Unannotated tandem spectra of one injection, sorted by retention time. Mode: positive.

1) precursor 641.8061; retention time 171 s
* 86.061 -> 20
* 143.121 -> 22
* 156.074 -> 17
* 171.078 -> 24
* 390.156 -> 19
* 428.687 -> 16
* 462.708 -> 17
* 471.710 -> 19
* 472.226 -> 27
* 472.712 -> 21
* 491.086 -> 17
* 504.690 -> 18
* 506.992 -> 16
* 546.269 -> 18
* 556.753 -> 100
* 557.255 -> 48
* 557.753 -> 22
* 577.304 -> 17

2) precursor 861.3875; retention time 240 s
* 177.047 -> 13
* 195.040 -> 13
* 288.082 -> 15
* 367.201 -> 13
* 482.189 -> 13
* 527.764 -> 18
* 564.982 -> 14
* 569.561 -> 16
* 569.892 -> 15
* 753.232 -> 16
* 792.309 -> 13
* 833.871 -> 13
* 839.529 -> 15
* 848.469 -> 20
* 858.114 -> 16
* 859.407 -> 26
* 859.733 -> 15
* 861.390 -> 100

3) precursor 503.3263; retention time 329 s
* 162.055 -> 7
* 172.080 -> 8
* 185.078 -> 9
* 227.171 -> 6
* 242.154 -> 13
* 244.169 -> 94
* 244.259 -> 6
* 245.173 -> 23
* 260.163 -> 100
* 260.209 -> 12
* 261.168 -> 25
* 262.159 -> 6
* 274.010 -> 6
* 323.964 -> 6
* 329.115 -> 6
* 392.217 -> 7
* 405.112 -> 12
* 488.368 -> 6

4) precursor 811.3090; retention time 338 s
* 115.041 -> 8
* 140.066 -> 6
* 162.045 -> 6
* 164.933 -> 6
* 304.835 -> 6
* 315.816 -> 8
* 328.943 -> 7
* 365.812 -> 7
* 409.158 -> 14
* 420.912 -> 6
* 425.136 -> 100
* 425.188 -> 6
* 426.143 -> 27
* 427.134 -> 18
* 427.980 -> 6
* 554.251 -> 6
* 562.061 -> 6
* 695.442 -> 7

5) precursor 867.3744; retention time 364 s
* 164.925 -> 4
* 184.009 -> 6
* 254.045 -> 5
* 259.162 -> 4
* 344.012 -> 4
* 404.348 -> 5
* 437.195 -> 7
* 438.202 -> 4
* 451.365 -> 4
* 453.167 -> 100
* 454.173 -> 27
* 455.161 -> 14
* 455.231 -> 4
* 456.180 -> 4
* 544.146 -> 4
* 601.113 -> 4
* 603.521 -> 5
* 629.815 -> 4

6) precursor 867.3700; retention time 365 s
* 349.018 -> 4
* 437.200 -> 7
* 453.168 -> 100
* 453.249 -> 5
* 454.170 -> 23
* 455.174 -> 15
* 456.158 -> 4
* 514.706 -> 4
* 603.559 -> 5
* 658.857 -> 5
* 685.642 -> 4
* 705.897 -> 4

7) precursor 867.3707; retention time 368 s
* 453.167 -> 100
* 454.171 -> 33
* 455.168 -> 13
* 456.165 -> 5

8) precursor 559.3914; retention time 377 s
* 199.145 -> 7
* 225.108 -> 6
* 234.991 -> 7
* 266.952 -> 6
* 267.179 -> 6
* 270.185 -> 28
* 271.188 -> 11
* 272.199 -> 100
* 273.202 -> 18
* 274.208 -> 10
* 288.195 -> 97
* 289.199 -> 20
* 330.220 -> 6
* 338.200 -> 9
* 373.202 -> 8
* 467.251 -> 7
* 475.239 -> 7
* 494.109 -> 8

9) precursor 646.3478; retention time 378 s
* 162.048 -> 19
* 167.100 -> 19
* 169.050 -> 21
* 205.119 -> 22
* 303.243 -> 19
* 315.104 -> 93
* 316.105 -> 37
* 333.111 -> 21
* 335.125 -> 19
* 352.828 -> 21
* 353.227 -> 100
* 353.295 -> 21
* 354.237 -> 26
* 475.208 -> 64
* 499.290 -> 47
* 500.293 -> 23
* 503.249 -> 20
* 646.347 -> 58

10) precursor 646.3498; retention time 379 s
* 144.104 -> 17
* 154.135 -> 20
* 183.097 -> 26
* 263.123 -> 19
* 280.817 -> 20
* 315.105 -> 77
* 315.144 -> 34
* 316.104 -> 23
* 333.114 -> 26
* 335.216 -> 16
* 353.228 -> 78
* 353.272 -> 17
* 354.239 -> 22
* 403.817 -> 18
* 466.126 -> 17
* 475.221 -> 69
* 499.282 -> 48
* 646.347 -> 100

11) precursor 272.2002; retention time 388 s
* 120.045 -> 13
* 124.998 -> 11
* 130.067 -> 18
* 133.081 -> 11
* 144.058 -> 11
* 158.062 -> 11
* 159.068 -> 100
* 160.069 -> 28
* 168.095 -> 11
* 172.078 -> 71
* 173.077 -> 20
* 176.058 -> 13
* 178.996 -> 12
* 184.076 -> 34
* 185.079 -> 24
* 186.092 -> 17
* 270.184 -> 17
* 272.201 -> 91

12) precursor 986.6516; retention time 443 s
* 86.093 -> 7
* 104.111 -> 8
* 191.016 -> 7
* 291.038 -> 7
* 341.306 -> 47
* 342.310 -> 31
* 364.280 -> 9
* 421.271 -> 7
* 464.311 -> 21
* 465.314 -> 18
* 478.160 -> 7
* 482.325 -> 100
* 483.331 -> 9
* 484.331 -> 13
* 504.305 -> 21
* 505.307 -> 8
* 546.356 -> 7
* 547.357 -> 7

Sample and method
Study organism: Homo sapiens
Acquired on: maXis
Preparation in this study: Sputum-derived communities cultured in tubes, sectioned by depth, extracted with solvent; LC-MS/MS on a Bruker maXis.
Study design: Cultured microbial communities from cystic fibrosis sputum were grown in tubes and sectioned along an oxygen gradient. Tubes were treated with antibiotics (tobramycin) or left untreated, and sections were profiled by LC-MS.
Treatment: untreated
Material: sputum culture section
Project: 3D WinCF Tubes
